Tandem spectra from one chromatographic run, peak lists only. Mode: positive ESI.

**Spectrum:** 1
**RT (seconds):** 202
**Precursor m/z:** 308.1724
70.061,15 | 84.077,21 | 86.092,60 |
88.034,19 | 91.050,42 | 92.051,6 |
107.046,8 | 110.067,10 | 112.083,20 |
114.100,6 | 115.083,14 | 119.046,43 |
120.076,9 | 123.039,16 | 129.099,24 |
136.073,100 | 140.080,6 | 141.100,16 |
147.042,8 | 157.105,7 | 165.053,17 |
165.103,6 | 167.090,5 | 182.126,6 |
185.102,6 | 201.125,42 | 208.145,6 |
221.167,5 | 226.161,7 | 234.157,8 |
238.155,5 | 253.166,20 | 268.176,13 |
285.202,14 | 287.218,10 | 299.704,7

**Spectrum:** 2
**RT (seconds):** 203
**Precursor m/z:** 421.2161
70.059,11 | 84.076,19 | 86.092,28 |
91.049,6 | 102.051,9 | 103.052,8 |
110.068,7 | 112.083,7 | 116.065,6 |
120.077,100 | 129.100,25 | 136.073,65 |
166.058,6 | 171.109,6 | 173.125,11 |
175.119,18 | 197.134,5 | 201.124,5 |
215.136,7 | 216.094,9 | 225.097,6 |
227.115,5 | 229.119,6 | 244.095,7 |
261.088,5 | 271.172,5 | 278.118,6 |
283.144,5 | 288.207,6 | 311.174,6 |
332.163,5

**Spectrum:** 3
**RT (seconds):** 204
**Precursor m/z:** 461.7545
70.059,19 | 84.077,14 | 86.092,51 |
102.051,17 | 110.067,46 | 112.085,14 |
115.083,16 | 123.041,11 | 129.100,38 |
136.073,100 | 157.103,10 | 165.053,40 |
182.079,32 | 199.104,10 | 201.122,89 |
215.138,32 | 226.157,11 | 229.113,10 |
235.119,10 | 253.168,16 | 257.160,11 |
268.180,21 | 285.207,15 | 287.217,16 |
299.705,26 | 305.668,15 | 314.677,33 |
357.222,34 | 371.218,10 | 383.205,12 |
398.289,11 | 400.234,13 | 402.246,17 |
403.248,12 | 441.331,11 | 461.754,17

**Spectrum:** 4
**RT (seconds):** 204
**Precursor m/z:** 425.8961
70.060,33 | 72.076,21 | 84.041,11 |
84.076,37 | 86.092,29 | 87.050,11 |
110.068,100 | 111.071,18 | 112.086,14 |
115.083,15 | 124.085,23 | 129.099,34 |
133.057,15 | 156.073,13 | 191.112,11 |
197.127,34 | 199.109,21 | 215.138,60 |
216.143,11 | 221.104,17 | 227.105,12 |
228.182,11 | 235.118,13 | 253.164,24 |
267.110,12 | 281.125,10 | 338.145,11 |
350.149,13 | 354.225,12 | 356.146,14 |
381.227,46 | 382.221,18 | 396.152,11 |
399.235,28 | 412.299,12 | 424.151,10

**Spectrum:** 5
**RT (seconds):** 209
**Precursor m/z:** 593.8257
72.076,23 | 84.039,84 | 84.076,82 |
86.092,56 | 87.050,15 | 101.066,42 |
102.050,32 | 118.082,36 | 120.079,14 |
129.100,85 | 130.047,13 | 166.083,12 |
183.110,44 | 197.165,26 | 213.091,17 |
224.171,13 | 229.117,100 | 230.116,34 |
241.082,28 | 242.150,37 | 242.188,14 |
299.205,13 | 312.134,15 | 313.115,12 |
330.146,16 | 342.251,26 | 370.246,30 |
383.735,24 | 397.729,13 | 398.230,13 |
406.737,31 | 407.236,14 | 455.336,24 |
456.338,15 | 483.331,26 | 540.360,20

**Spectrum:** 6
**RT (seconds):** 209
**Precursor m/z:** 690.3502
70.060,15 | 86.091,7 | 129.097,9 |
141.099,9 | 150.055,14 | 157.096,20 |
157.131,37 | 161.092,7 | 167.081,20 |
169.095,13 | 171.073,7 | 185.091,48 |
185.126,51 | 189.085,29 | 233.094,13 |
240.137,10 | 242.114,9 | 251.106,37 |
252.106,6 | 256.130,11 | 256.168,6 |
258.143,6 | 268.128,38 | 269.124,5 |
286.138,19 | 304.152,8 | 320.124,6 |
338.138,11 | 339.165,6 | 399.171,7 |
400.170,6 | 435.192,100 | 436.192,24 |
437.190,9 | 488.222,6 | 506.230,27

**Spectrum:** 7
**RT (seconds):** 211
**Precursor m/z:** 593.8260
72.075,20 | 84.039,70 | 84.076,64 |
86.092,29 | 87.051,14 | 101.067,30 |
102.051,32 | 118.082,38 | 129.099,65 |
153.065,12 | 167.081,13 | 172.069,17 |
183.112,59 | 197.161,20 | 198.086,12 |
212.104,17 | 229.117,100 | 230.115,22 |
240.095,15 | 241.082,15 | 242.149,48 |
258.108,15 | 312.128,17 | 330.142,13 |
342.178,13 | 342.251,22 | 357.181,13 |
370.244,17 | 384.228,14 | 406.245,19 |
406.736,17 | 407.241,17 | 455.334,21 |
456.340,13 | 483.330,29 | 540.347,12

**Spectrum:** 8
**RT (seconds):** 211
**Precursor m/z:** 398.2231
72.076,5 | 84.041,12 | 84.076,6 |
86.092,78 | 87.092,6 | 95.058,5 |
110.068,100 | 111.070,6 | 116.068,5 |
120.078,13 | 129.097,16 | 130.065,5 |
166.083,7 | 167.089,22 | 170.037,5 |
171.112,8 | 178.131,15 | 185.166,9 |
189.123,6 | 195.087,14 | 199.178,6 |
206.103,5 | 217.070,6 | 223.155,7 |
224.110,12 | 234.100,13 | 234.125,5 |
252.109,59 | 304.186,5 | 337.202,17 |
338.201,11 | 365.194,23

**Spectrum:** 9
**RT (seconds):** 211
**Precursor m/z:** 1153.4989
185.164,6 | 213.160,6 | 276.138,6 |
277.124,6 | 294.143,9 | 317.108,7 |
432.138,29 | 519.163,6 | 545.201,6 |
630.199,8 | 644.289,18 | 648.208,10 |
649.215,6 | 682.285,10 | 713.314,7 |
729.265,6 | 731.331,13 | 739.283,10 |
747.279,8 | 776.258,11 | 777.265,6 |
842.350,19 | 854.313,15 | 860.363,20 |
861.361,6 | 877.399,9 | 941.353,23 |
942.384,6 | 971.401,10 | 988.416,16 |
989.410,15 | 990.431,6 | 1135.486,11 |
1136.494,6 | 1137.484,6 | 1153.500,100

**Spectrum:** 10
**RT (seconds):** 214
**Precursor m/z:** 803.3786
86.091,24 | 127.083,22 | 157.096,26 |
167.081,37 | 185.092,47 | 217.080,39 |
224.102,59 | 231.171,29 | 242.112,54 |
245.077,46 | 280.164,38 | 298.175,40 |
311.137,69 | 312.137,20 | 314.100,35 |
327.203,25 | 329.145,28 | 337.189,23 |
355.198,24 | 371.122,53 | 389.135,28 |
396.225,28 | 414.236,27 | 415.256,100 |
416.257,25 | 424.221,36 | 442.233,22 |
472.276,23 | 486.180,22 | 537.199,26 |
555.205,67 | 573.218,31 | 640.293,22 |
650.280,21 | 668.291,48 | 686.302,29

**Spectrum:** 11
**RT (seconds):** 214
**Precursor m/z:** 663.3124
86.092,11 | 110.068,11 | 112.080,10 |
120.079,10 | 129.100,14 | 136.073,17 |
145.059,24 | 155.078,26 | 158.091,13 |
159.074,10 | 173.131,7 | 175.117,37 |
185.092,9 | 198.085,11 | 202.080,21 |
224.108,9 | 229.149,13 | 242.110,8 |
258.108,11 | 263.139,16 | 267.116,10 |
268.168,18 | 281.126,8 | 285.118,18 |
286.136,10 | 303.130,7 | 341.145,10 |
342.144,10 | 361.184,7 | 368.159,14 |
386.168,21 | 499.200,8 | 531.285,8 |
611.324,8 | 628.344,100 | 629.348,22

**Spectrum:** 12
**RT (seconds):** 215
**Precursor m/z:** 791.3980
70.059,8 | 86.092,15 | 141.102,5 |
145.095,10 | 150.055,12 | 157.096,9 |
167.080,13 | 169.096,9 | 173.090,38 |
185.091,25 | 189.087,11 | 199.106,5 |
226.118,7 | 233.092,11 | 251.104,32 |
252.109,6 | 256.126,7 | 268.128,24 |
270.142,5 | 286.142,14 | 286.177,55 |
287.185,5 | 304.154,5 | 320.134,6 |
329.218,5 | 338.143,14 | 339.164,9 |
357.180,6 | 357.216,25 | 399.174,8 |
417.179,6 | 435.192,100 | 436.190,16 |
506.227,16 | 507.232,6 | 791.395,6

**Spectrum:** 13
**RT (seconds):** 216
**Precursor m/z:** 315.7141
70.059,5 | 72.076,10 | 84.077,28 |
85.084,3 | 86.092,36 | 87.052,5 |
101.103,4 | 110.066,4 | 120.077,8 |
127.084,4 | 129.100,100 | 130.084,5 |
130.104,9 | 132.102,4 | 155.116,7 |
173.127,40 | 174.130,6 | 182.128,7 |
185.163,4 | 188.069,10 | 200.142,5 |
201.125,7 | 211.146,4 | 218.149,4 |
228.133,11 | 228.171,10 | 242.202,4 |
270.193,4 | 282.203,3 | 299.209,8

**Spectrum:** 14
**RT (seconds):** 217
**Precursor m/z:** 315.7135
72.076,6 | 84.076,31 | 86.091,46 |
87.050,4 | 87.095,3 | 101.105,2 |
120.076,3 | 128.105,8 | 129.100,100 |
130.101,4 | 155.120,3 | 157.130,2 |
173.126,38 | 174.132,4 | 182.125,4 |
183.111,3 | 183.141,2 | 185.161,4 |
188.070,4 | 200.137,2 | 211.144,4 |
218.151,2 | 228.133,7 | 228.169,6 |
299.205,4

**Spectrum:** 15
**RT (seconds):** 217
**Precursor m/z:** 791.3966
70.060,11 | 86.092,15 | 101.065,7 |
129.099,6 | 136.074,7 | 145.096,7 |
155.078,7 | 157.096,6 | 167.081,10 |
169.096,6 | 173.089,18 | 174.092,7 |
185.090,14 | 186.092,6 | 226.115,9 |
229.153,8 | 233.097,11 | 243.134,8 |
251.102,9 | 252.108,9 | 256.129,11 |
256.165,6 | 268.131,21 | 270.143,7 |
286.147,14 | 286.178,47 | 287.144,8 |
338.137,9 | 357.209,12 | 369.206,7 |
399.172,13 | 435.193,100 | 436.195,20 |
437.207,8 | 506.227,11 | 791.393,12

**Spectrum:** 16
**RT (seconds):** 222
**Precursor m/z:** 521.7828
70.060,40 | 72.076,13 | 84.077,17 |
86.092,47 | 87.095,8 | 102.049,18 |
110.067,11 | 116.069,9 | 120.061,13 |
120.076,17 | 124.084,22 | 129.100,24 |
136.072,100 | 137.075,10 | 147.041,14 |
157.132,18 | 183.145,8 | 201.122,34 |
202.122,14 | 209.102,16 | 226.118,8 |
232.139,14 | 235.119,11 | 246.134,39 |
253.129,13 | 263.139,8 | 264.093,7 |
281.127,18 | 310.149,8 | 317.185,8 |
317.691,8 | 338.145,9 | 366.140,8 |
451.236,10 | 463.254,7 | 479.239,8

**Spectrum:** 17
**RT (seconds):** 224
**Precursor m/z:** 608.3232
70.060,24 | 84.039,10 | 84.075,14 |
86.092,20 | 120.078,8 | 129.099,29 |
130.047,42 | 136.072,11 | 147.074,64 |
157.093,8 | 159.090,100 | 160.092,13 |
169.132,12 | 170.059,8 | 173.126,53 |
185.088,11 | 199.071,14 | 201.121,15 |
215.139,8 | 216.096,8 | 217.081,29 |
234.108,67 | 235.112,7 | 254.116,16 |
266.149,7 | 272.125,14 | 284.162,9 |
298.156,23 | 299.167,6 | 315.184,19 |
316.187,8 | 341.178,7 | 387.205,7 |
400.219,7 | 430.235,11 | 468.246,10

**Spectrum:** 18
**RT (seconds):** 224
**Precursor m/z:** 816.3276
70.059,6 | 86.092,45 | 87.096,6 |
118.084,8 | 199.068,11 | 217.080,24 |
227.067,12 | 229.117,35 | 230.124,6 |
233.113,24 | 245.077,84 | 246.080,8 |
294.143,11 | 298.140,6 | 312.154,31 |
332.111,7 | 340.151,52 | 341.150,14 |
342.098,16 | 344.144,7 | 358.158,9 |
360.107,43 | 361.112,10 | 362.149,11 |
391.170,12 | 409.174,39 | 410.176,9 |
427.190,7 | 437.173,6 | 455.178,100 |
456.182,16 | 556.224,9 | 566.210,9 |
584.214,14 | 635.246,7 | 681.240,10

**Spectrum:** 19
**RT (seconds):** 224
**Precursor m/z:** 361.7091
84.075,17 | 86.092,40 | 110.069,5 |
120.078,20 | 129.099,23 | 138.089,5 |
141.099,17 | 156.100,14 | 157.101,4 |
166.089,4 | 183.110,10 | 184.092,6 |
201.122,100 | 202.126,12 | 203.121,4 |
207.111,4 | 231.123,4 | 276.176,4

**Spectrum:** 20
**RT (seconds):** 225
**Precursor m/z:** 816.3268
86.092,45 | 185.056,9 | 187.102,7 |
199.072,12 | 201.115,9 | 215.099,7 |
217.080,34 | 227.060,14 | 229.119,26 |
229.155,10 | 233.085,8 | 233.113,25 |
245.075,100 | 246.077,12 | 312.157,34 |
340.150,61 | 341.154,8 | 342.091,35 |
343.128,8 | 344.147,17 | 358.161,28 |
360.103,60 | 383.196,9 | 391.160,14 |
409.174,46 | 437.165,8 | 455.177,86 |
456.179,12 | 457.178,8 | 473.187,9 |
474.192,7 | 584.227,16 | 587.272,8 |
663.229,8 | 681.216,10 | 699.250,10

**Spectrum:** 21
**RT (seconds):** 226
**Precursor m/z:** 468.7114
70.059,6 | 84.076,22 | 86.092,23 |
102.050,6 | 104.049,32 | 110.067,7 |
120.077,20 | 129.066,5 | 129.098,83 |
130.061,37 | 130.102,5 | 131.066,10 |
132.077,26 | 133.082,10 | 136.075,9 |
142.060,8 | 144.082,6 | 147.110,10 |
159.089,100 | 160.095,12 | 170.058,67 |
171.062,21 | 185.053,8 | 190.067,14 |
202.083,7 | 219.081,5 | 231.064,7 |
240.136,23 | 257.093,8 | 258.144,7 |
260.193,11 | 285.086,9 | 336.098,6 |
371.229,5 | 400.116,13 | 417.138,7

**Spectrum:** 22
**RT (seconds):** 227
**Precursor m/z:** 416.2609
70.060,37 | 72.076,8 | 84.076,18 |
86.092,74 | 102.051,10 | 110.068,54 |
111.070,9 | 112.083,19 | 120.077,18 |
127.082,10 | 129.099,62 | 136.073,8 |
143.116,19 | 155.078,25 | 156.074,100 |
157.071,7 | 157.105,17 | 176.118,8 |
200.140,10 | 215.136,8 | 225.169,20 |
226.172,10 | 229.157,13 | 242.195,21 |
243.198,10 | 253.164,15 | 254.171,8 |
269.207,14 | 270.194,33 | 284.126,22 |
284.173,13 | 338.257,10 | 355.282,61 |
356.284,16 | 383.278,43 | 384.282,23

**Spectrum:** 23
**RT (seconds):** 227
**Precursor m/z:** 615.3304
70.060,18 | 84.039,8 | 84.075,10 |
86.091,11 | 120.078,12 | 129.098,50 |
130.047,47 | 147.074,54 | 148.078,15 |
159.090,100 | 160.092,8 | 169.131,22 |
170.047,8 | 171.111,8 | 173.126,56 |
183.150,7 | 185.089,10 | 189.089,8 |
197.128,7 | 199.071,8 | 201.122,21 |
215.139,7 | 217.082,34 | 234.107,68 |
235.110,7 | 268.130,10 | 284.163,13 |
298.157,13 | 299.160,8 | 315.181,24 |
387.204,8 | 396.225,8 | 412.224,9 |
430.238,7 | 454.264,7 | 482.257,8

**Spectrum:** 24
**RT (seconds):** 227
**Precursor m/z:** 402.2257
70.059,17 | 84.042,6 | 84.075,5 |
85.079,6 | 86.092,42 | 87.049,5 |
95.057,6 | 101.068,5 | 110.066,12 |
112.085,7 | 113.067,17 | 120.077,24 |
128.104,15 | 129.099,18 | 132.075,5 |
136.070,6 | 143.115,7 | 173.126,100 |
174.130,8 | 185.103,16 | 187.142,16 |
195.089,6 | 195.113,7 | 201.122,10 |
203.100,15 | 212.137,5 | 237.133,28 |
254.160,55 | 255.162,8 | 259.156,15 |
280.168,5 | 350.172,6 | 357.217,5 |
373.237,9

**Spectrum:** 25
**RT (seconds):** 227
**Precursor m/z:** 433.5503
70.060,13 | 72.075,14 | 84.075,32 |
85.029,8 | 86.091,17 | 87.095,7 |
88.033,8 | 102.052,9 | 104.049,18 |
106.045,8 | 110.067,11 | 116.067,13 |
119.044,10 | 120.078,26 | 121.083,10 |
129.099,100 | 130.102,6 | 132.082,13 |
136.073,29 | 137.075,8 | 146.057,10 |
166.085,8 | 169.093,7 | 170.063,7 |
171.073,10 | 186.122,26 | 187.068,7 |
189.089,8 | 201.123,14 | 225.101,9 |
226.119,10 | 240.135,12 | 246.183,8 |
251.104,14 | 258.147,9 | 301.147,14

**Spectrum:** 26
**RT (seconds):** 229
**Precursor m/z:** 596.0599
70.059,9 | 74.054,8 | 84.040,11 |
84.076,48 | 86.091,19 | 101.067,9 |
102.045,8 | 120.078,14 | 129.065,12 |
129.100,100 | 130.084,16 | 136.073,69 |
137.077,13 | 147.112,16 | 171.072,11 |
173.091,10 | 180.111,7 | 185.160,9 |
186.121,12 | 189.085,14 | 199.107,16 |
201.121,9 | 213.158,11 | 217.079,14 |
218.149,17 | 227.102,20 | 240.133,10 |
251.104,18 | 301.149,8 | 311.144,8 |
314.140,13 | 340.184,7 | 347.191,7 |
357.209,7 | 418.233,12 | 529.273,11

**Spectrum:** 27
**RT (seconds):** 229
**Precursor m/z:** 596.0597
70.059,24 | 74.054,18 | 84.039,11 |
84.076,47 | 86.091,31 | 101.067,13 |
101.105,12 | 102.052,16 | 104.049,10 |
120.078,9 | 129.099,100 | 130.082,23 |
130.103,14 | 136.072,69 | 147.109,22 |
171.073,13 | 183.075,9 | 185.091,11 |
185.163,13 | 186.122,17 | 189.089,20 |
199.107,15 | 201.120,16 | 213.156,11 |
215.136,9 | 217.080,16 | 217.134,12 |
218.147,32 | 227.101,21 | 240.135,13 |
244.129,9 | 251.100,23 | 301.146,10 |
314.135,9 | 329.149,9 | 464.216,10

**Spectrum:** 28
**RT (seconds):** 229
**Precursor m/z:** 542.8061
70.061,29 | 84.076,19 | 86.092,100 |
104.051,16 | 110.068,12 | 120.077,58 |
129.100,22 | 136.073,12 | 140.069,21 |
141.101,9 | 143.118,12 | 166.084,26 |
168.065,13 | 173.088,15 | 183.147,39 |
185.092,14 | 186.096,9 | 197.128,19 |
199.177,28 | 203.102,50 | 211.145,19 |
213.087,10 | 215.137,15 | 221.126,9 |
227.173,14 | 231.098,39 | 241.134,10 |
243.136,13 | 249.120,20 | 267.135,13 |
277.116,12 | 278.148,9 | 297.193,11 |
302.136,10 | 325.183,15 | 326.176,11

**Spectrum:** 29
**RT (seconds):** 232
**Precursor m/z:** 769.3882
72.075,24 | 86.091,50 | 129.098,6 |
136.073,11 | 155.078,11 | 173.128,9 |
175.117,40 | 185.094,6 | 185.163,100 |
186.167,11 | 201.125,7 | 202.082,10 |
213.158,35 | 214.166,7 | 240.169,6 |
242.115,6 | 268.164,7 | 285.119,17 |
299.136,10 | 300.195,6 | 303.128,8 |
339.204,9 | 342.137,6 | 344.157,8 |
361.187,11 | 368.156,16 | 386.168,11 |
404.177,7 | 454.230,9 | 459.218,9 |
531.291,9 | 568.305,6 | 611.314,14 |
628.341,97 | 629.345,25 | 630.349,8

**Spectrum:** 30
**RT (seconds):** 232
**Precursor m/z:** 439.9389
70.060,44 | 84.038,5 | 84.076,12 |
86.092,67 | 102.050,10 | 110.067,18 |
112.083,5 | 120.079,11 | 129.098,14 |
130.061,6 | 136.072,14 | 155.080,9 |
156.082,6 | 157.105,7 | 167.116,4 |
169.133,6 | 173.127,4 | 187.070,7 |
199.181,11 | 201.119,4 | 215.138,100 |
216.141,16 | 225.122,4 | 225.171,5 |
227.113,20 | 228.172,4 | 231.124,9 |
242.195,12 | 243.187,4 | 270.191,11 |
284.122,7 | 325.194,4 | 355.280,13 |
365.266,4 | 383.272,15 | 384.278,5

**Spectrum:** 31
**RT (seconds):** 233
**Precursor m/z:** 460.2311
70.060,18 | 72.074,25 | 84.076,80 |
86.091,48 | 88.033,16 | 110.068,18 |
118.082,54 | 120.078,13 | 126.089,9 |
127.082,9 | 129.099,58 | 130.063,70 |
132.076,8 | 136.075,10 | 144.079,10 |
152.065,18 | 153.104,8 | 159.089,100 |
171.113,12 | 173.052,9 | 173.126,13 |
183.107,9 | 187.105,32 | 197.164,12 |
198.074,19 | 200.140,9 | 201.122,24 |
215.140,9 | 224.181,10 | 225.162,8 |
233.109,13 | 242.189,12 | 260.088,8 |
286.143,10 | 299.211,8 | 414.235,15

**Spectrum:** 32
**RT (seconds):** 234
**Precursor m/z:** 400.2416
70.060,37 | 72.075,16 | 84.078,7 |
86.091,27 | 103.050,7 | 110.066,8 |
112.084,8 | 113.067,5 | 115.082,13 |
120.077,100 | 121.081,9 | 129.099,10 |
143.116,41 | 157.097,19 | 167.081,5 |
171.108,7 | 172.105,5 | 173.128,23 |
175.114,8 | 185.093,22 | 185.165,5 |
186.121,5 | 195.111,5 | 197.101,6 |
201.117,7 | 212.141,6 | 213.124,4 |
214.128,5 | 255.146,24 | 256.154,4 |
272.171,11 | 280.161,6 | 296.178,7 |
313.198,9 | 392.745,11 | 393.249,4

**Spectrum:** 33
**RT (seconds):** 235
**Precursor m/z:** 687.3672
86.092,19 | 143.114,14 | 159.076,21 |
171.111,14 | 185.125,13 | 187.073,20 |
187.142,23 | 199.068,10 | 203.137,16 |
215.140,10 | 216.098,11 | 242.152,16 |
244.093,68 | 255.110,13 | 257.123,17 |
271.176,14 | 285.119,35 | 286.130,12 |
287.130,11 | 301.113,21 | 312.156,20 |
315.132,16 | 327.132,10 | 329.181,14 |
342.216,10 | 344.156,16 | 354.143,11 |
357.174,14 | 372.152,100 | 373.155,26 |
383.188,17 | 457.244,31 | 458.226,18 |
485.233,25 | 486.239,12 | 556.268,15

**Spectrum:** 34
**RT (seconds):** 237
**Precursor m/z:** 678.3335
72.076,5 | 84.038,5 | 84.075,10 |
86.091,9 | 91.052,7 | 102.052,19 |
110.063,9 | 119.047,8 | 120.080,9 |
129.099,15 | 130.065,6 | 136.073,100 |
137.076,8 | 159.089,10 | 173.126,5 |
181.090,6 | 199.109,8 | 201.086,6 |
201.125,9 | 202.122,8 | 214.118,6 |
215.140,10 | 244.088,6 | 261.133,5 |
265.117,5 | 280.171,7 | 281.155,18 |
282.154,8 | 298.177,5 | 355.202,6 |
397.183,7 | 440.225,10 | 459.231,5 |
463.253,6 | 512.212,29 | 513.221,10

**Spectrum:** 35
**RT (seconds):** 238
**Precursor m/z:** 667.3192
84.076,14 | 86.091,30 | 102.051,20 |
120.077,18 | 129.101,36 | 130.063,29 |
132.079,32 | 132.099,32 | 136.072,20 |
143.116,13 | 159.090,100 | 160.097,21 |
170.057,46 | 187.144,15 | 189.120,19 |
199.101,9 | 202.083,25 | 215.140,12 |
227.102,25 | 228.133,14 | 230.078,33 |
231.100,9 | 240.134,21 | 258.105,12 |
258.148,11 | 284.101,13 | 285.088,28 |
302.115,32 | 341.181,11 | 343.164,9 |
357.176,10 | 382.106,13 | 416.157,12 |
417.158,9 | 443.254,10 | 472.208,13

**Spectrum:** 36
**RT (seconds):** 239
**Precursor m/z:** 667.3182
70.060,8 | 84.077,23 | 86.092,34 |
87.049,11 | 102.052,18 | 110.067,12 |
120.077,25 | 129.099,38 | 130.062,39 |
132.078,22 | 132.099,24 | 136.075,17 |
143.115,22 | 159.089,100 | 160.095,8 |
170.058,44 | 187.065,9 | 189.121,19 |
201.120,14 | 202.085,25 | 212.140,10 |
227.103,15 | 229.152,13 | 230.078,16 |
231.101,10 | 240.134,27 | 258.108,9 |
285.089,23 | 298.144,9 | 312.096,8 |
318.161,8 | 326.163,8 | 343.161,12 |
357.179,7 | 382.104,10 | 416.162,11

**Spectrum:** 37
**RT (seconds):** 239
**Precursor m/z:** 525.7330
84.077,53 | 86.092,29 | 88.035,14 |
104.049,33 | 110.067,11 | 120.078,17 |
129.099,100 | 130.062,68 | 130.102,15 |
136.069,16 | 142.060,22 | 159.089,68 |
160.092,14 | 169.075,36 | 170.059,26 |
185.055,12 | 199.085,25 | 200.088,11 |
201.120,15 | 203.065,11 | 211.087,13 |
217.086,10 | 219.078,13 | 228.115,10 |
231.061,10 | 239.079,23 | 240.132,35 |
243.169,14 | 256.108,21 | 260.196,36 |
261.091,10 | 273.132,34 | 285.089,10 |
301.134,9 | 400.113,12 | 497.135,14

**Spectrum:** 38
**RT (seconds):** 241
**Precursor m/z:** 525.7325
70.059,13 | 84.041,16 | 84.076,54 |
86.092,59 | 88.034,14 | 102.050,15 |
104.047,26 | 110.066,29 | 120.078,23 |
124.083,11 | 129.099,100 | 130.062,65 |
131.066,15 | 132.080,15 | 136.072,13 |
159.089,92 | 160.094,12 | 169.073,38 |
169.133,10 | 170.059,22 | 197.069,16 |
199.086,28 | 211.086,10 | 215.139,10 |
219.081,10 | 225.066,9 | 239.081,30 |
240.133,41 | 241.134,11 | 243.170,11 |
256.108,23 | 258.143,11 | 260.196,13 |
273.134,40 | 497.130,13 | 520.290,13

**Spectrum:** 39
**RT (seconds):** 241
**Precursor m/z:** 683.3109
70.062,10 | 86.091,8 | 102.051,5 |
110.067,7 | 120.074,6 | 129.099,9 |
133.058,16 | 136.072,6 | 159.073,7 |
187.065,6 | 187.106,7 | 187.142,6 |
201.122,5 | 215.139,7 | 216.095,7 |
217.083,9 | 227.065,12 | 229.154,88 |
233.166,10 | 240.134,5 | 244.093,63 |
284.199,8 | 293.078,8 | 301.119,7 |
309.120,5 | 310.102,17 | 317.143,7 |
318.182,7 | 327.131,100 | 328.128,12 |
342.239,6 | 345.142,65 | 346.135,8 |
386.203,5 | 412.225,6 | 440.213,24

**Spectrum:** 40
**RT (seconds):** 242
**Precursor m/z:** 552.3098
70.060,70 | 72.075,67 | 84.078,13 |
86.092,78 | 110.067,94 | 120.078,29 |
129.100,21 | 132.100,13 | 136.072,30 |
143.116,69 | 144.119,16 | 156.075,19 |
169.132,54 | 171.111,26 | 197.126,40 |
199.108,15 | 221.101,27 | 223.108,13 |
227.101,33 | 235.120,25 | 245.183,31 |
267.112,27 | 316.178,20 | 331.172,100 |
331.669,32 | 345.167,19 | 356.146,41 |
357.153,15 | 396.152,24 | 424.147,31 |
465.212,56 | 467.255,13 | 467.760,14 |
493.205,90 | 494.211,22 | 521.201,20

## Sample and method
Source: Homo sapiens
Acquired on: maXis
Clinical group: cystic fibrosis
Material: sputum
Extract: ethyl acetate and methanol
Method: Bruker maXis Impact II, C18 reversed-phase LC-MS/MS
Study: Longitudinal CF Sputum Samples
MassIVE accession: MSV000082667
